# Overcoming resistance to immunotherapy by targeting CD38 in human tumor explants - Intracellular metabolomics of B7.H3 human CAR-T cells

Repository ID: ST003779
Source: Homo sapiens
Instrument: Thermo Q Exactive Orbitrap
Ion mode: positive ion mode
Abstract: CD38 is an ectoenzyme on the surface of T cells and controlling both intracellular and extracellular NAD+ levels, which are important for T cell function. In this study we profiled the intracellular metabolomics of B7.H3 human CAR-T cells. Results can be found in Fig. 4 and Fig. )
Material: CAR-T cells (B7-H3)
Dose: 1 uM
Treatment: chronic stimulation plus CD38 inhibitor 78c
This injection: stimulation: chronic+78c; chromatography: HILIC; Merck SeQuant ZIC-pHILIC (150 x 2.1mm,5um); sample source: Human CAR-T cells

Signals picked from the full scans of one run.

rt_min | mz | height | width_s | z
2.91 | 108.045 | 6.2e5 | 22 | -
2.91 | 130.050 | 4.7e5 | 11 | -
2.91 | 252.108 | 4.4e5 | 19 | -
2.91 | 131.061 | 3.5e5 | 41 | -
2.91 | 404.229 | 2.6e5 | 19 | -
2.91 | 228.070 | 2.5e5 | 19 | -
2.91 | 140.034 | 2.5e5 | 26 | -
2.93 | 202.180 | 2.2e6 | 22 | 1
2.93 | 226.091 | 2.9e5 | 15 | -
2.93 | 217.071 | 2.9e5 | 16 | -
2.95 | 166.091 | 2.3e6 | 23 | -
2.95 | 107.061 | 1.2e6 | 32 | -
2.95 | 127.055 | 1.2e6 | 8 | -
2.95 | 166.107 | 1.1e6 | 13 | -
2.95 | 134.076 | 4.6e5 | 16 | -
2.95 | 397.172 | 3.8e5 | 12 | -
2.95 | 243.115 | 3.4e5 | 7 | -
2.95 | 135.078 | 3.4e5 | 16 | -
2.95 | 84.045 | 3.0e5 | 19 | -
2.95 | 89.071 | 2.4e5 | 23 | -
2.97 | 100.076 | 1.1e6 | 22 | -
2.97 | 253.118 | 6.1e5 | 25 | -
2.97 | 118.050 | 3.9e5 | 9 | -
2.97 | 227.055 | 3.6e5 | 21 | -
2.97 | 168.098 | 2.6e5 | 21 | -
2.99 | 227.067 | 1.9e6 | 20 | -
2.99 | 166.109 | 3.9e5 | 25 | -
2.99 | 206.029 | 2.7e5 | 9 | -
2.99 | 268.149 | 2.4e5 | 15 | -
3.00 | 138.055 | 1.0e6 | 22 | -
3.00 | 276.072 | 7.1e5 | 13 | -
3.00 | 166.051 | 4.6e5 | 30 | -
3.00 | 208.072 | 4.1e5 | 13 | -
3.00 | 159.077 | 3.9e5 | 16 | -
3.00 | 170.081 | 3.8e5 | 20 | -
3.00 | 282.109 | 3.7e5 | 52 | -
3.00 | 88.039 | 2.7e5 | 16 | -
3.00 | 207.077 | 2.3e5 | 20 | -
3.02 | 116.071 | 1.7e6 | 16 | -
3.02 | 180.077 | 9.1e5 | 14 | -
3.02 | 228.269 | 8.9e5 | 32 | -
3.02 | 404.157 | 8.1e5 | 54 | 1
3.02 | 242.066 | 5.2e5 | 15 | -
3.02 | 271.093 | 4.7e5 | 56 | -
3.02 | 125.035 | 4.5e5 | 18 | -
3.02 | 273.072 | 2.3e5 | 22 | -
3.04 | 214.071 | 1.5e6 | 64 | 1
3.04 | 267.145 | 1.2e6 | 23 | -
3.04 | 139.050 | 9.1e5 | 33 | -
3.04 | 141.103 | 4.8e5 | 14 | -
3.04 | 270.109 | 4.5e5 | 23 | -
3.04 | 317.098 | 4.0e5 | 21 | -
3.04 | 244.094 | 3.7e5 | 13 | -
3.04 | 294.077 | 3.6e5 | 20 | -
3.04 | 262.119 | 3.2e5 | 19 | -
3.04 | 124.052 | 2.8e5 | 6 | -
3.06 | 244.118 | 7.2e5 | 15 | -
3.06 | 169.134 | 6.2e5 | 18 | -
3.06 | 235.081 | 4.3e5 | 13 | -
3.06 | 215.066 | 3.9e5 | 18 | -
3.06 | 351.082 | 2.4e5 | 19 | -
3.08 | 335.109 | 6.3e5 | 20 | -
3.08 | 290.069 | 3.2e5 | 19 | -
3.08 | 392.288 | 2.6e5 | 101 | -
3.10 | 242.223 | 6.8e5 | 48 | -
3.10 | 379.162 | 4.4e5 | 39 | -
3.10 | 273.108 | 3.4e5 | 72 | -
3.10 | 242.103 | 2.9e5 | 22 | -
3.10 | 341.098 | 2.3e5 | 22 | -
3.12 | 211.072 | 2.3e6 | 18 | 1
3.12 | 234.918 | 2.5e5 | 77 | -
3.14 | 222.088 | 4.8e5 | 28 | -
3.14 | 112.040 | 4.7e5 | 11 | -
3.16 | 339.130 | 1.7e6 | 28 | 1
3.16 | 235.069 | 8.7e5 | 16 | -
3.16 | 224.103 | 8.4e5 | 36 | -
3.16 | 144.102 | 6.2e5 | 30 | -
3.16 | 160.087 | 5.3e5 | 21 | -
3.16 | 132.066 | 4.4e5 | 15 | -
3.16 | 266.077 | 2.3e5 | 18 | -
3.18 | 144.982 | 2.4e6 | 30 | -
3.18 | 97.076 | 1.8e6 | 16 | -
3.18 | 234.097 | 1.8e6 | 23 | 1
3.18 | 268.093 | 1.1e6 | 27 | -
3.18 | 146.981 | 1.1e6 | 29 | -
3.18 | 85.076 | 9.1e5 | 5 | -
3.18 | 218.083 | 7.3e5 | 11 | -
3.18 | 296.061 | 5.0e5 | 14 | -
3.18 | 184.085 | 2.7e5 | 14 | -
3.20 | 253.082 | 9.3e5 | 18 | -
3.20 | 119.061 | 4.9e5 | 21 | -
3.22 | 168.066 | 1.8e6 | 15 | 1
3.22 | 257.113 | 1.6e6 | 25 | -
3.22 | 355.064 | 1.5e6 | 14 | 1
3.22 | 313.103 | 1.4e6 | 19 | -
3.22 | 160.061 | 1.2e6 | 20 | -
3.22 | 246.097 | 1.1e6 | 22 | -
3.22 | 248.113 | 8.1e5 | 23 | -
3.22 | 218.066 | 5.5e5 | 13 | -
3.22 | 378.177 | 3.9e5 | 34 | -
3.22 | 146.081 | 2.6e5 | 21 | -
3.24 | 171.149 | 1.3e6 | 25 | -
3.24 | 150.055 | 5.8e5 | 14 | -
3.24 | 156.029 | 5.4e5 | 12 | -
3.24 | 130.087 | 3.3e5 | 30 | -
3.26 | 216.051 | 2.4e6 | 13 | 1
3.28 | 172.061 | 1.6e6 | 14 | -
3.28 | 230.103 | 7.0e5 | 21 | -
3.28 | 173.056 | 4.5e5 | 13 | -
3.28 | 308.124 | 2.9e5 | 33 | -
3.28 | 269.046 | 2.6e5 | 34 | -
3.28 | 283.129 | 2.4e5 | 26 | -
3.30 | 196.108 | 2.1e6 | 21 | 1
3.30 | 148.087 | 1.9e6 | 7 | -
3.30 | 181.109 | 1.8e6 | 6 | -
3.30 | 126.103 | 1.7e6 | 5 | -
3.30 | 220.120 | 1.6e6 | 5 | -
3.30 | 175.098 | 1.6e6 | 6 | -
3.30 | 150.103 | 1.6e6 | 7 | -
3.30 | 177.114 | 1.6e6 | 6 | -
3.30 | 155.093 | 1.6e6 | 9 | -
3.30 | 138.103 | 1.5e6 | 7 | -
3.30 | 205.109 | 1.5e6 | 7 | -
3.30 | 139.098 | 1.4e6 | 6 | -
3.30 | 195.124 | 1.4e6 | 7 | -
3.30 | 168.113 | 1.4e6 | 6 | -
3.30 | 123.067 | 1.4e6 | 7 | -
3.30 | 202.109 | 1.3e6 | 6 | -
3.30 | 111.092 | 1.3e6 | 7 | -
3.30 | 169.109 | 1.2e6 | 6 | -
3.30 | 246.135 | 1.2e6 | 8 | -
3.30 | 206.104 | 1.2e6 | 8 | -
3.30 | 191.093 | 1.2e6 | 7 | -
3.30 | 232.119 | 1.2e6 | 5 | -
3.30 | 209.104 | 1.2e6 | 5 | -
3.30 | 164.093 | 1.2e6 | 8 | -
3.30 | 212.103 | 1.1e6 | 55 | -
3.30 | 178.109 | 1.1e6 | 6 | -
3.30 | 218.103 | 1.1e6 | 7 | -
3.30 | 248.077 | 1.0e6 | 16 | -
3.30 | 165.077 | 1.0e6 | 7 | -
3.30 | 176.093 | 1.0e6 | 6 | -
3.30 | 245.114 | 9.5e5 | 16 | -
3.30 | 235.119 | 9.2e5 | 7 | -
3.30 | 144.113 | 9.1e5 | 8 | -
3.30 | 161.082 | 8.9e5 | 8 | -
3.30 | 115.087 | 8.7e5 | 7 | -
3.30 | 153.077 | 8.7e5 | 7 | -
3.30 | 216.125 | 8.4e5 | 9 | -
3.30 | 145.097 | 8.3e5 | 7 | -
3.30 | 221.104 | 8.2e5 | 7 | -
3.30 | 180.113 | 8.2e5 | 11 | -
3.30 | 204.124 | 7.8e5 | 7 | -
3.30 | 195.088 | 7.6e5 | 7 | -
3.30 | 187.098 | 7.5e5 | 12 | -
3.30 | 141.077 | 7.4e5 | 11 | -
3.30 | 219.124 | 7.3e5 | 7 | -
3.30 | 192.125 | 7.3e5 | 9 | -
3.30 | 214.109 | 6.8e5 | 6 | -
3.30 | 177.077 | 6.2e5 | 8 | -
3.30 | 131.082 | 6.0e5 | 7 | -
3.30 | 286.140 | 5.3e5 | 8 | -
3.30 | 271.130 | 5.3e5 | 8 | -
3.30 | 125.108 | 5.1e5 | 18 | -
3.30 | 237.135 | 4.8e5 | 9 | -
3.30 | 108.056 | 4.7e5 | 7 | -
3.30 | 284.124 | 4.4e5 | 82 | -
3.30 | 173.082 | 4.2e5 | 11 | -
3.30 | 298.140 | 4.0e5 | 12 | -
3.30 | 233.103 | 3.9e5 | 9 | -
3.30 | 154.061 | 3.9e5 | 8 | -
3.30 | 313.151 | 3.5e5 | 43 | -
3.30 | 214.119 | 3.0e5 | 20 | -
3.30 | 251.114 | 2.9e5 | 15 | -
3.30 | 189.077 | 2.9e5 | 27 | -
3.30 | 257.150 | 2.8e5 | 36 | -
3.30 | 270.135 | 2.6e5 | 12 | -
3.30 | 299.124 | 2.5e5 | 26 | -
3.32 | 163.098 | 2.3e6 | 7 | -
3.32 | 179.093 | 2.3e6 | 7 | -
3.32 | 149.082 | 1.7e6 | 7 | -
3.32 | 226.071 | 2.6e5 | 27 | -
3.34 | 170.093 | 1.5e6 | 7 | -
3.34 | 156.077 | 1.3e6 | 7 | -
3.34 | 128.082 | 1.2e6 | 7 | -
3.34 | 197.104 | 1.0e6 | 6 | -
3.34 | 114.066 | 9.0e5 | 7 | -
3.34 | 256.130 | 8.1e5 | 22 | -
3.34 | 142.098 | 7.2e5 | 8 | -
3.34 | 189.114 | 7.1e5 | 8 | -
3.34 | 259.130 | 6.7e5 | 6 | -
3.34 | 230.066 | 6.2e5 | 16 | -
3.34 | 142.061 | 6.1e5 | 7 | -
3.34 | 153.114 | 5.8e5 | 11 | -
3.34 | 135.067 | 4.6e5 | 8 | -
3.34 | 210.124 | 3.9e5 | 34 | -
3.34 | 135.056 | 3.2e5 | 12 | -
3.34 | 110.060 | 3.0e5 | 14 | -
3.34 | 253.129 | 3.0e5 | 16 | -
3.34 | 155.118 | 2.8e5 | 23 | -
3.35 | 167.095 | 1.7e6 | 11 | -
3.35 | 259.093 | 4.5e5 | 18 | -
3.35 | 333.120 | 2.5e5 | 39 | -
3.37 | 166.091 | 1.1e6 | 19 | -
3.37 | 185.056 | 7.5e5 | 19 | -
3.37 | 321.120 | 3.8e5 | 42 | -
3.37 | 316.114 | 2.9e5 | 20 | -
3.37 | 341.118 | 2.3e5 | 26 | -
3.39 | 194.093 | 1.9e6 | 28 | -
3.39 | 255.098 | 9.1e5 | 22 | -
3.41 | 187.108 | 9.8e5 | 18 | -
3.41 | 212.056 | 3.7e5 | 23 | -
3.43 | 126.055 | 1.9e6 | 15 | -
3.43 | 205.082 | 1.8e6 | 37 | 1
3.43 | 301.103 | 1.7e6 | 38 | -
3.43 | 239.067 | 1.7e6 | 22 | -
3.43 | 272.061 | 1.7e6 | 12 | -
3.43 | 340.114 | 1.2e6 | 208 | -
3.43 | 325.103 | 8.0e5 | 21 | -
3.43 | 329.098 | 6.2e5 | 63 | -
3.43 | 255.034 | 4.4e5 | 12 | -
3.43 | 271.064 | 3.7e5 | 13 | -
3.43 | 474.190 | 3.4e5 | 8 | -
3.43 | 276.130 | 3.0e5 | 20 | -
3.43 | 346.079 | 3.0e5 | 8 | -
3.43 | 303.071 | 3.0e5 | 19 | -
3.43 | 128.034 | 2.9e5 | 16 | -
3.43 | 171.048 | 2.8e5 | 21 | -
3.45 | 274.092 | 8.1e5 | 21 | -
3.45 | 430.099 | 6.8e5 | 9 | -
3.45 | 325.129 | 6.6e5 | 9 | -
3.45 | 261.048 | 4.6e5 | 25 | -
3.45 | 309.099 | 3.8e5 | 9 | -
3.45 | 174.103 | 3.1e5 | 32 | -
3.45 | 275.088 | 2.9e5 | 15 | -
3.47 | 273.072 | 4.8e5 | 25 | -
3.47 | 291.088 | 2.3e5 | 9 | -
3.49 | 343.131 | 7.8e5 | 12 | 1
3.49 | 277.016 | 5.6e5 | 11 | -
3.49 | 429.103 | 3.4e5 | 7 | -
3.49 | 240.070 | 2.6e5 | 16 | -
3.49 | 256.082 | 2.5e5 | 22 | -
3.51 | 85.076 | 2.1e6 | 5 | -
3.51 | 342.140 | 4.9e5 | 25 | -
3.51 | 217.071 | 4.3e5 | 26 | -
3.51 | 261.121 | 3.1e5 | 45 | -
3.53 | 314.135 | 7.8e5 | 41 | -
3.53 | 245.077 | 6.3e5 | 15 | -
3.53 | 127.082 | 3.7e5 | 7 | -
3.53 | 254.160 | 3.6e5 | 18 | -
3.53 | 363.130 | 3.1e5 | 50 | -
3.53 | 267.061 | 2.4e5 | 21 | -
3.53 | 120.068 | 2.4e5 | 11 | -
3.55 | 201.087 | 2.3e6 | 18 | 1
3.55 | 144.066 | 1.8e6 | 14 | -
3.55 | 142.050 | 1.1e6 | 23 | -
3.55 | 256.093 | 9.7e5 | 26 | -
3.55 | 150.066 | 8.0e5 | 16 | -
3.55 | 242.114 | 6.3e5 | 28 | -
3.55 | 230.115 | 4.7e5 | 16 | -
3.57 | 207.074 | 1.4e6 | 15 | -
3.57 | 127.050 | 8.5e5 | 8 | -
3.57 | 186.090 | 2.6e5 | 33 | -
3.57 | 295.054 | 2.4e5 | 15 | -
3.59 | 112.040 | 4.8e5 | 16 | -
3.59 | 206.066 | 3.2e5 | 22 | -
3.59 | 254.064 | 3.0e5 | 28 | -
3.59 | 185.100 | 2.4e5 | 7 | -
3.61 | 85.076 | 2.3e6 | 5 | -
3.61 | 113.075 | 3.2e5 | 12 | -
3.61 | 233.158 | 2.7e5 | 24 | -
3.61 | 224.053 | 2.3e5 | 15 | -
3.61 | 200.165 | 2.3e5 | 38 | -
3.63 | 169.097 | 1.1e6 | 29 | -
3.63 | 227.055 | 6.6e5 | 19 | -
3.63 | 185.084 | 2.5e5 | 8 | -
3.63 | 200.084 | 2.3e5 | 12 | -
3.65 | 182.045 | 1.4e6 | 11 | -
3.65 | 310.104 | 5.6e5 | 51 | -
3.65 | 114.068 | 4.8e5 | 13 | -
3.65 | 121.040 | 4.2e5 | 19 | -
3.67 | 145.072 | 2.3e6 | 13 | -
3.67 | 169.050 | 1.2e6 | 14 | -
3.67 | 138.019 | 7.3e5 | 12 | -
3.67 | 128.071 | 7.1e5 | 18 | -
3.67 | 242.284 | 6.1e5 | 26 | -
3.67 | 233.077 | 4.4e5 | 9 | -
3.67 | 128.084 | 3.9e5 | 16 | -
3.67 | 103.050 | 2.9e5 | 11 | -
3.67 | 302.107 | 2.8e5 | 27 | -
3.67 | 245.027 | 2.8e5 | 16 | -
3.67 | 225.135 | 2.7e5 | 23 | -
3.67 | 156.102 | 2.6e5 | 66 | -
3.67 | 152.119 | 2.6e5 | 21 | -
3.67 | 380.146 | 2.5e5 | 54 | -
3.69 | 232.155 | 2.3e6 | 24 | -
3.69 | 165.066 | 1.8e6 | 20 | 1
3.69 | 177.066 | 1.1e6 | 20 | -
3.69 | 116.046 | 7.3e5 | 13 | -
3.69 | 287.124 | 5.8e5 | 51 | -
3.69 | 102.066 | 4.1e5 | 20 | -
3.69 | 359.109 | 4.1e5 | 30 | -
3.69 | 127.092 | 3.3e5 | 14 | -
3.69 | 219.098 | 2.6e5 | 26 | -
3.71 | 111.056 | 1.9e6 | 27 | -
3.71 | 118.123 | 1.2e6 | 17 | -
3.71 | 229.119 | 9.1e5 | 23 | -
3.71 | 260.113 | 4.7e5 | 26 | -
3.71 | 73.040 | 3.8e5 | 14 | -
3.71 | 327.119 | 3.4e5 | 60 | -
3.71 | 338.342 | 3.2e5 | 108 | -
3.71 | 124.040 | 2.4e5 | 27 | -
3.73 | 153.066 | 1.8e6 | 30 | 1
3.73 | 152.071 | 1.0e6 | 17 | -
3.73 | 215.055 | 2.8e5 | 17 | -
3.73 | 144.928 | 2.5e5 | 40 | -
3.74 | 271.075 | 3.7e5 | 17 | -
3.74 | 155.054 | 3.6e5 | 16 | -
3.76 | 99.055 | 2.3e6 | 13 | -
3.76 | 196.064 | 1.2e6 | 20 | -
3.80 | 235.008 | 4.7e5 | 10 | -
3.80 | 269.047 | 3.2e5 | 8 | -
3.80 | 246.061 | 3.1e5 | 17 | -
3.80 | 229.091 | 2.9e5 | 13 | -
3.80 | 212.165 | 2.7e5 | 40 | -
3.82 | 168.066 | 1.2e6 | 20 | -
3.82 | 217.090 | 4.3e5 | 24 | -
3.82 | 113.024 | 3.4e5 | 14 | -
3.84 | 75.055 | 8.0e5 | 10 | -
3.84 | 258.097 | 3.4e5 | 43 | -
3.86 | 318.099 | 9.2e5 | 9 | -
3.88 | 244.129 | 1.2e6 | 24 | 1
3.88 | 197.056 | 1.2e6 | 16 | 1
3.88 | 237.048 | 8.5e5 | 15 | -
3.88 | 272.124 | 7.2e5 | 21 | -
3.88 | 184.206 | 4.4e5 | 213 | -
3.88 | 72.044 | 4.1e5 | 7 | -
3.88 | 214.180 | 3.1e5 | 63 | -
3.88 | 240.087 | 2.7e5 | 45 | -
3.90 | 155.045 | 2.2e6 | 16 | -
3.92 | 343.114 | 1.7e6 | 31 | -
3.92 | 174.076 | 1.6e6 | 20 | -
3.92 | 127.050 | 1.5e6 | 17 | -
3.92 | 343.064 | 1.1e6 | 14 | -
3.92 | 272.077 | 5.4e5 | 15 | -
3.92 | 271.093 | 5.3e5 | 24 | -
3.92 | 375.143 | 4.5e5 | 15 | -
3.92 | 132.066 | 4.1e5 | 43 | -
3.92 | 318.130 | 2.4e5 | 10 | -
3.94 | 335.106 | 2.0e6 | 35 | -
3.94 | 310.113 | 1.8e6 | 15 | 1
3.94 | 187.080 | 3.1e5 | 17 | -
3.96 | 243.061 | 7.8e5 | 27 | -
3.96 | 175.083 | 7.1e5 | 9 | -
3.96 | 365.096 | 3.0e5 | 20 | -
3.98 | 155.093 | 2.4e6 | 6 | -
3.98 | 181.108 | 2.3e6 | 5 | -
3.98 | 150.103 | 2.3e6 | 5 | -
3.98 | 139.098 | 2.2e6 | 5 | -
3.98 | 165.114 | 2.2e6 | 5 | -
3.98 | 220.119 | 2.1e6 | 5 | -
3.98 | 138.103 | 2.1e6 | 5 | -
3.98 | 168.113 | 2.1e6 | 5 | -
3.98 | 175.098 | 2.1e6 | 5 | -
3.98 | 126.066 | 2.0e6 | 5 | -
3.98 | 206.104 | 2.0e6 | 6 | -
3.98 | 156.077 | 2.0e6 | 5 | -
3.98 | 169.109 | 2.0e6 | 6 | -
3.98 | 138.066 | 1.9e6 | 5 | -
3.98 | 128.082 | 1.8e6 | 6 | -
3.98 | 197.104 | 1.7e6 | 8 | -
3.98 | 178.109 | 1.7e6 | 5 | -
3.98 | 191.093 | 1.7e6 | 5 | -
3.98 | 165.077 | 1.6e6 | 5 | -
3.98 | 177.114 | 1.6e6 | 5 | -
3.98 | 208.120 | 1.6e6 | 6 | -
3.98 | 209.103 | 1.6e6 | 5 | -
3.98 | 142.098 | 1.6e6 | 6 | -
3.98 | 115.087 | 1.6e6 | 5 | -
3.98 | 232.119 | 1.6e6 | 6 | -
3.98 | 148.087 | 1.5e6 | 5 | -
3.98 | 195.124 | 1.5e6 | 6 | -
3.98 | 123.067 | 1.4e6 | 5 | -
3.98 | 205.109 | 1.4e6 | 5 | -
3.98 | 202.109 | 1.4e6 | 5 | -
3.98 | 117.066 | 1.3e6 | 5 | -
3.98 | 218.103 | 1.3e6 | 5 | -
3.98 | 114.066 | 1.3e6 | 5 | -
3.98 | 223.119 | 1.2e6 | 6 | -
3.98 | 161.082 | 1.2e6 | 8 | -
3.98 | 234.135 | 1.2e6 | 5 | -
3.98 | 164.093 | 1.2e6 | 5 | -
3.98 | 204.125 | 1.2e6 | 7 | -
3.98 | 195.088 | 1.1e6 | 10 | -
3.98 | 134.071 | 1.1e6 | 6 | -
3.98 | 183.088 | 1.1e6 | 9 | -
3.98 | 141.077 | 1.1e6 | 10 | -
3.98 | 246.135 | 1.1e6 | 5 | -
3.98 | 176.093 | 1.0e6 | 5 | -
3.98 | 145.097 | 1.0e6 | 6 | -
